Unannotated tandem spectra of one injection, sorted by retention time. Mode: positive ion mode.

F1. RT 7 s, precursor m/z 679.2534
243.0962 -> 1
337.0320 -> 1
337.1036 -> 54
338.1095 -> 11
339.1139 -> 2
365.1351 -> 100
366.1395 -> 26
367.1401 -> 3
391.0890 -> 1
622.0358 -> 1

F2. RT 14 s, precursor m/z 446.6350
126.0544 -> 19
138.0546 -> 50
168.0648 -> 22
177.0060 -> 18
186.0768 -> 30
204.0866 -> 17
219.0186 -> 17
261.0265 -> 30
279.0385 -> 100
321.0502 -> 18

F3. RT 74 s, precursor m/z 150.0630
77.0388 -> 16
95.0498 -> 41
99.0027 -> 4
105.0347 -> 100
106.0419 -> 7

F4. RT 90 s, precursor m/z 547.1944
233.0753 -> 16
337.1053 -> 100
338.0598 -> 4
338.1071 -> 42
339.1057 -> 5

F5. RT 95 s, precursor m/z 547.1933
105.0325 -> 3
233.0777 -> 14
234.0784 -> 3
337.1041 -> 100
338.1069 -> 27

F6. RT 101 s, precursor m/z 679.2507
337.1042 -> 56
338.1098 -> 13
339.1034 -> 1
365.1359 -> 100
366.1386 -> 25
367.1387 -> 4
391.0904 -> 1

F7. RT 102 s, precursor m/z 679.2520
337.1035 -> 48
338.1066 -> 8
339.1106 -> 1
365.1367 -> 100
366.0836 -> 2
366.1388 -> 25
367.1443 -> 2
582.1646 -> 2

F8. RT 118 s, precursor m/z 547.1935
105.0365 -> 5
233.0785 -> 18
337.1040 -> 100
338.1076 -> 19

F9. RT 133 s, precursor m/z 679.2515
337.1045 -> 48
338.1089 -> 10
365.0507 -> 2
365.1358 -> 100
366.1385 -> 19
367.1466 -> 3
373.0836 -> 1
391.0890 -> 2

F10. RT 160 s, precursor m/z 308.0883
120.0445 -> 50
123.0788 -> 72
124.0867 -> 100
136.0391 -> 33
148.0503 -> 62
184.0060 -> 55
186.0315 -> 22
204.0429 -> 84
241.1082 -> 63
308.0905 -> 22

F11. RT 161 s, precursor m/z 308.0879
96.0693 -> 16
108.0445 -> 15
120.0435 -> 45
123.0791 -> 49
124.0864 -> 100
136.0396 -> 23
148.0508 -> 44
184.0058 -> 46
204.0427 -> 64
241.1076 -> 50

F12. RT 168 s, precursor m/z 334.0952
95.0493 -> 2
105.0335 -> 23
106.0377 -> 2
149.0594 -> 100
150.0631 -> 11
178.9978 -> 3
197.0110 -> 4
215.0227 -> 6
267.0531 -> 2
285.0616 -> 1

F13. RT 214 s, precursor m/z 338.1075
105.0353 -> 42
163.0708 -> 11
169.0175 -> 11
215.0237 -> 15
338.1065 -> 100

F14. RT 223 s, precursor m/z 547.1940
233.0775 -> 17
234.0797 -> 2
337.1047 -> 100
338.1076 -> 24
339.1123 -> 3

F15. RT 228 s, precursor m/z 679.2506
243.0978 -> 1
337.0527 -> 2
337.1028 -> 49
338.1075 -> 11
339.1073 -> 1
365.1356 -> 100
366.1385 -> 18
367.1413 -> 3
391.0855 -> 1

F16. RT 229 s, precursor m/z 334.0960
105.0338 -> 31
106.0378 -> 2
149.0594 -> 100
150.0627 -> 13
151.0681 -> 1
179.0035 -> 1
197.0114 -> 3
215.0226 -> 7
267.0543 -> 1
285.0620 -> 2

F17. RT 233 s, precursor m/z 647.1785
149.0585 -> 1
311.0809 -> 1
333.0627 -> 80
334.0657 -> 26
335.0612 -> 9
336.0630 -> 1
337.1042 -> 100
338.1080 -> 17
339.1129 -> 2

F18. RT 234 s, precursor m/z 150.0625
77.0399 -> 15
95.0498 -> 32
105.0350 -> 100
106.0379 -> 5
150.0612 -> 3

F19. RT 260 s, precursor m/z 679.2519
337.1042 -> 51
338.1086 -> 11
339.1069 -> 2
365.0555 -> 1
365.1357 -> 100
366.1389 -> 22
367.1407 -> 4
391.0903 -> 2

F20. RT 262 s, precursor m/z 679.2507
337.0319 -> 1
337.1041 -> 55
338.1086 -> 11
339.1079 -> 2
365.1358 -> 100
366.1399 -> 23
367.1402 -> 5
391.0881 -> 2
407.0564 -> 1

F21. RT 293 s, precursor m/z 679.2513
337.1049 -> 56
338.1075 -> 9
339.1107 -> 1
365.0760 -> 3
365.1357 -> 100
366.1400 -> 20
367.1451 -> 4

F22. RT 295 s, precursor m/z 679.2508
243.0967 -> 1
337.0304 -> 1
337.1046 -> 52
338.1068 -> 11
339.1127 -> 1
365.1359 -> 100
366.1387 -> 24
367.1384 -> 3
391.0837 -> 1

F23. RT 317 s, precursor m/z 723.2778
337.1048 -> 31
338.1084 -> 4
339.1101 -> 1
407.0709 -> 1
409.1624 -> 100
410.1635 -> 21
411.1706 -> 4

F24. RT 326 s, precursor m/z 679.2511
243.1000 -> 1
337.0491 -> 2
337.1050 -> 54
338.1082 -> 12
339.1125 -> 2
365.1353 -> 100
366.0464 -> 1
366.1394 -> 21
367.1404 -> 2
409.1605 -> 1

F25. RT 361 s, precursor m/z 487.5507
105.0340 -> 24
149.0585 -> 57
178.9998 -> 13
197.0128 -> 20
215.0217 -> 24
267.0541 -> 16
285.0650 -> 30
334.0958 -> 100
371.0843 -> 10
475.1048 -> 20

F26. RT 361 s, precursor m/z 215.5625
77.0366 -> 11
95.0498 -> 29
105.0353 -> 89
160.9912 -> 14
179.0007 -> 52
197.0122 -> 100
198.0137 -> 13

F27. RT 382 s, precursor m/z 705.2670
337.1059 -> 16
338.1059 -> 5
365.1359 -> 24
366.1431 -> 4
389.0442 -> 3
391.1509 -> 100
392.1538 -> 26
393.1612 -> 4
407.0568 -> 12
409.0504 -> 3

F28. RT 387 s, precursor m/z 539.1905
475.2030 -> 10
539.1887 -> 100

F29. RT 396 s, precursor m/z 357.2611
105.0342 -> 28
163.0756 -> 26
355.2790 -> 11
357.2618 -> 100

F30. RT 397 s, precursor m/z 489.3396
149.0573 -> 3
215.0203 -> 2
267.0500 -> 2
383.1586 -> 2
401.1686 -> 2
419.1782 -> 12
420.1806 -> 2
437.1888 -> 12
438.1859 -> 2
489.3396 -> 100

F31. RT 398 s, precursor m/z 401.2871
105.0326 -> 7
149.0599 -> 9
179.0034 -> 4
180.0081 -> 3
197.0116 -> 12
215.0226 -> 18
285.0697 -> 4
399.0747 -> 4
399.3055 -> 12
401.2866 -> 100

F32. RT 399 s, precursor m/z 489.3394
105.0356 -> 4
149.0595 -> 5
197.0124 -> 4
215.0222 -> 3
334.0997 -> 4
401.1659 -> 4
419.1765 -> 14
437.1865 -> 18
438.1882 -> 4
489.3394 -> 100

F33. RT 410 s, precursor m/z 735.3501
146.9844 -> 2
184.0733 -> 4
321.1436 -> 7
337.1050 -> 4
365.1338 -> 2
419.1823 -> 11
420.1830 -> 3
421.2328 -> 100
422.2355 -> 24
423.2381 -> 3

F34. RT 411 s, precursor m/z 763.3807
146.9827 -> 3
321.1454 -> 8
337.1024 -> 2
365.1378 -> 13
366.1364 -> 2
419.1842 -> 9
420.1885 -> 3
421.2328 -> 100
422.2343 -> 17
423.2371 -> 3

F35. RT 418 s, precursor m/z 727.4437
89.0624 -> 5
133.0857 -> 11
177.1130 -> 6
247.2025 -> 7
337.1066 -> 7
434.0656 -> 5
435.0885 -> 5
725.4398 -> 5
727.4349 -> 100

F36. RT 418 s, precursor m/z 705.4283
89.0602 -> 7
133.0862 -> 14
144.0755 -> 10
247.2063 -> 7
337.1086 -> 8
365.1343 -> 54
366.1395 -> 12
407.0577 -> 18
702.4189 -> 7
705.4222 -> 100

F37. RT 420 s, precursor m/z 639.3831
133.0859 -> 6
247.2036 -> 10
337.1083 -> 6
345.1686 -> 5
365.1349 -> 15
608.3284 -> 6
636.3710 -> 11
636.8813 -> 10
637.3449 -> 6
639.3853 -> 100

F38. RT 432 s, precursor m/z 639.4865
321.2120 -> 7
337.1034 -> 18
338.1066 -> 5
339.2202 -> 48
340.2228 -> 11
357.2321 -> 100
358.2347 -> 17
375.2421 -> 60
376.2463 -> 10
639.4878 -> 31

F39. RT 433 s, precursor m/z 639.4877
321.2135 -> 9
337.1014 -> 22
339.2194 -> 56
340.2247 -> 7
357.2303 -> 100
358.2348 -> 19
375.2412 -> 67
376.2437 -> 11
637.3558 -> 8
639.4877 -> 25

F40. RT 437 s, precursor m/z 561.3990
391.0831 -> 6
561.3967 -> 100

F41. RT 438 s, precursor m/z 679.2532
337.1047 -> 48
338.1082 -> 11
339.1141 -> 2
365.0710 -> 3
365.1353 -> 100
366.1390 -> 22
367.1371 -> 2
677.2907 -> 3
677.4510 -> 1

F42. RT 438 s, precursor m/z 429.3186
105.0333 -> 11
120.0796 -> 5
149.0558 -> 5
197.0139 -> 8
215.0213 -> 11
339.2151 -> 8
407.0598 -> 4
429.3176 -> 100

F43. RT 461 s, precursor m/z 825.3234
337.1046 -> 13
338.1071 -> 3
511.2089 -> 100
512.2126 -> 34
513.2158 -> 6

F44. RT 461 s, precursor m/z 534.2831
83.0516 -> 3
105.0709 -> 37
106.0739 -> 5
111.0443 -> 4
119.0495 -> 9
249.1130 -> 14
337.1037 -> 3
369.1653 -> 3
531.3868 -> 100
532.3897 -> 39

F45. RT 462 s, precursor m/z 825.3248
337.1043 -> 15
338.1085 -> 4
511.2093 -> 100
512.2129 -> 35
513.2178 -> 6
514.2157 -> 1

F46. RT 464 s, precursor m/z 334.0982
105.0323 -> 35
149.0595 -> 100
150.0639 -> 19
215.0219 -> 7

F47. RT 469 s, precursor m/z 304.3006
80.0499 -> 17
304.3005 -> 100

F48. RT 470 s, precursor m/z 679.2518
337.0429 -> 2
337.1045 -> 52
338.1063 -> 9
339.1115 -> 2
365.1356 -> 100
366.1391 -> 25
367.1398 -> 4
677.4786 -> 2

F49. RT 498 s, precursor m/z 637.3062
147.1166 -> 8
337.0230 -> 25
393.0861 -> 31
394.0903 -> 6
525.1801 -> 32
526.1823 -> 8
581.2427 -> 100
582.2460 -> 33
583.2481 -> 7
637.3066 -> 40

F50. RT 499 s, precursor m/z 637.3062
147.1169 -> 8
337.0233 -> 27
393.0863 -> 38
394.0886 -> 7
525.1812 -> 32
526.1817 -> 10
581.2429 -> 100
582.2457 -> 35
583.2499 -> 7
637.3053 -> 38

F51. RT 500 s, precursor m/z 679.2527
337.1042 -> 56
338.1045 -> 9
365.1358 -> 100
366.1383 -> 25
393.0892 -> 4
525.1835 -> 5
581.2438 -> 16
582.2471 -> 7
637.3081 -> 16
638.3105 -> 5

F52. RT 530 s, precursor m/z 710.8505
81.0324 -> 10
87.0448 -> 14
108.0845 -> 18
115.0745 -> 13
117.0901 -> 20
137.1080 -> 12
175.1293 -> 16
365.1361 -> 100
366.1386 -> 34
447.2923 -> 11

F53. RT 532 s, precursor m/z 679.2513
337.1042 -> 44
338.1096 -> 8
365.1357 -> 100
366.1385 -> 24
367.1442 -> 4
368.2876 -> 1

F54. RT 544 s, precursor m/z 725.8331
175.1310 -> 8
313.1985 -> 7
380.7506 -> 7
409.2623 -> 7
438.2868 -> 6
496.3224 -> 7
554.3759 -> 7
621.4262 -> 8
723.6055 -> 16
725.8343 -> 100

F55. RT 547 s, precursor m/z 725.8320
117.0918 -> 7
175.1331 -> 5
380.2465 -> 9
409.2712 -> 12
409.7664 -> 5
438.2935 -> 6
467.3152 -> 9
563.3834 -> 8
679.4605 -> 8
725.8344 -> 100

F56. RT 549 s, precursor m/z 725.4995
117.0904 -> 6
313.1991 -> 5
371.2423 -> 6
380.2454 -> 6
438.2894 -> 12
447.2908 -> 6
525.3481 -> 6
563.3728 -> 8
679.4539 -> 6
725.5043 -> 100

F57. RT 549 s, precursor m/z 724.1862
99.0823 -> 71
157.1049 -> 73
175.1319 -> 92
186.1229 -> 79
337.1093 -> 67
438.2893 -> 83
447.2964 -> 75
496.8377 -> 68
505.3351 -> 92
679.4612 -> 100

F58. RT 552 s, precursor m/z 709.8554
108.0872 -> 19
115.0756 -> 11
117.0910 -> 20
137.1054 -> 8
166.1264 -> 8
175.1332 -> 19
365.1350 -> 100
366.1401 -> 19
447.2931 -> 11
505.3376 -> 8

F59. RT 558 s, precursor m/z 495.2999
381.8043 -> 7
495.3003 -> 100

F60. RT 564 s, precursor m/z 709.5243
87.0462 -> 11
108.0856 -> 17
115.0749 -> 12
117.0907 -> 19
137.1074 -> 12
175.1326 -> 18
233.1741 -> 11
337.1057 -> 10
365.1366 -> 100
366.1347 -> 22

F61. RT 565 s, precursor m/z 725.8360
157.1037 -> 4
157.1219 -> 5
337.1009 -> 4
389.2542 -> 7
409.2666 -> 6
438.2804 -> 4
447.2925 -> 6
505.3371 -> 4
679.4655 -> 5
725.8329 -> 100

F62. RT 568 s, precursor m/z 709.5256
99.0794 -> 8
108.0864 -> 20
115.0750 -> 10
117.0900 -> 19
137.1071 -> 9
157.1217 -> 12
175.1327 -> 19
337.1051 -> 12
365.1358 -> 100
366.1384 -> 26

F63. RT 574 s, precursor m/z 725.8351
99.0810 -> 5
117.0913 -> 7
438.2917 -> 4
447.2932 -> 4
467.3141 -> 4
496.3295 -> 5
525.3539 -> 4
563.3783 -> 6
621.4229 -> 4
725.8333 -> 100

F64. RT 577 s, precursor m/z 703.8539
108.0870 -> 14
115.0751 -> 6
117.0920 -> 9
175.1337 -> 12
184.0723 -> 9
299.0651 -> 6
337.1074 -> 11
355.0685 -> 10
365.1357 -> 100
366.1368 -> 11

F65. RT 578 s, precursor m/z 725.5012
117.0891 -> 9
186.1232 -> 6
389.2536 -> 8
409.2682 -> 9
438.2862 -> 9
447.2907 -> 6
505.3334 -> 7
563.3813 -> 7
583.3904 -> 6
725.5028 -> 100

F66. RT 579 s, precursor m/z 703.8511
115.0748 -> 10
117.0902 -> 16
157.1242 -> 6
175.1316 -> 11
184.0721 -> 8
233.1736 -> 6
337.1016 -> 10
365.1374 -> 100
366.1397 -> 19

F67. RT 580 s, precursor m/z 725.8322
117.0916 -> 16
175.1296 -> 6
186.1222 -> 6
351.2256 -> 7
380.2451 -> 6
389.2499 -> 8
438.2813 -> 6
447.2914 -> 7
525.3586 -> 6
725.8320 -> 100

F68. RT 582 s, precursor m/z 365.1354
243.0976 -> 3
365.1349 -> 100

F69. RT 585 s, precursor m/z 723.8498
87.0437 -> 79
99.0828 -> 56
117.0902 -> 93
157.1226 -> 69
175.1357 -> 66
389.2495 -> 68
409.2687 -> 100
438.2946 -> 67
505.3384 -> 67
621.4089 -> 67

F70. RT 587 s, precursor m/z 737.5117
184.0727 -> 100
185.0753 -> 15
380.2472 -> 13
389.2524 -> 11
409.2667 -> 14
438.2886 -> 17
447.2938 -> 20
467.3047 -> 16
505.3322 -> 15
737.5058 -> 16

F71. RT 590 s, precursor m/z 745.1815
184.0739 -> 7
337.1024 -> 8
438.2879 -> 6
467.3131 -> 12
496.3298 -> 10
525.3492 -> 8
525.8557 -> 7
679.4585 -> 8
737.5039 -> 9
745.1811 -> 100

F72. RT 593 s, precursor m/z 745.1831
117.0897 -> 7
186.1226 -> 7
389.2522 -> 5
438.2910 -> 10
467.8100 -> 6
496.3311 -> 6
505.3358 -> 5
563.3781 -> 6
621.4245 -> 7
745.1816 -> 100

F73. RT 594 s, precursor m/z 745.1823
117.0910 -> 12
233.1718 -> 8
409.2649 -> 12
409.7687 -> 7
438.2914 -> 11
447.2941 -> 7
496.8307 -> 7
621.4213 -> 7
679.4614 -> 7
745.1799 -> 100

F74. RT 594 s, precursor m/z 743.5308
117.0905 -> 100
157.1214 -> 73
175.1313 -> 88
186.1204 -> 67
371.2408 -> 56
409.2717 -> 62
447.2983 -> 70
496.8347 -> 63
505.3334 -> 87
737.4968 -> 76

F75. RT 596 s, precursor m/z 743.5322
117.0927 -> 56
175.1331 -> 55
273.1862 -> 65
389.2454 -> 58
409.2675 -> 54
438.2894 -> 67
447.2918 -> 59
467.3122 -> 100
467.8102 -> 65
563.3749 -> 66

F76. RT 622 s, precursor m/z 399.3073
115.9636 -> 13
116.9729 -> 8
133.9768 -> 5
163.0742 -> 7
189.0039 -> 5
396.4196 -> 6
399.3083 -> 100

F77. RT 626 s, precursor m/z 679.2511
337.1032 -> 45
338.1069 -> 8
365.1363 -> 100
366.0943 -> 2
366.1397 -> 27
367.1408 -> 4

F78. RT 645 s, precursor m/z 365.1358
243.0997 -> 10
365.1354 -> 100

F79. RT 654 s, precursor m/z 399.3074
115.9639 -> 10
117.9590 -> 4
133.9739 -> 6
397.3001 -> 5
399.3076 -> 100

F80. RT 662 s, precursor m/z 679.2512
337.1046 -> 57
338.1095 -> 10
365.0713 -> 4
365.1357 -> 100
366.1381 -> 18
367.1435 -> 5

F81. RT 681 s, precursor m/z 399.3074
115.9638 -> 17
117.9602 -> 5
118.9666 -> 7
133.9744 -> 13
147.1175 -> 6
163.0763 -> 5
248.0678 -> 4
352.6805 -> 9
397.2986 -> 8
399.3082 -> 100

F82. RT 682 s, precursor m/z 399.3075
115.9635 -> 13
116.9722 -> 7
117.9584 -> 6
133.9742 -> 8
149.9836 -> 5
248.0712 -> 6
264.1014 -> 5
352.6802 -> 5
397.2958 -> 5
399.3087 -> 100

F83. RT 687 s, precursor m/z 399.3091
115.9644 -> 14
116.9720 -> 7
118.9664 -> 3
133.9745 -> 11
149.9850 -> 4
397.2928 -> 4
399.3079 -> 100

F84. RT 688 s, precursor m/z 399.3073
115.9642 -> 12
117.9602 -> 7
118.9673 -> 4
133.9737 -> 5
135.9691 -> 7
347.9944 -> 4
397.2914 -> 4
399.3079 -> 100

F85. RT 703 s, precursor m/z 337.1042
115.9660 -> 6
189.0033 -> 6
335.1828 -> 14
337.1034 -> 100

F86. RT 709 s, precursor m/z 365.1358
243.0982 -> 11
365.1353 -> 100

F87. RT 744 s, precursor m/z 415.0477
105.0337 -> 31
149.0599 -> 100
150.0613 -> 9
150.9842 -> 10
168.9930 -> 10
195.0095 -> 10
212.9841 -> 13
230.9937 -> 5
239.0005 -> 22
283.0278 -> 28

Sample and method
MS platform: maXis
Study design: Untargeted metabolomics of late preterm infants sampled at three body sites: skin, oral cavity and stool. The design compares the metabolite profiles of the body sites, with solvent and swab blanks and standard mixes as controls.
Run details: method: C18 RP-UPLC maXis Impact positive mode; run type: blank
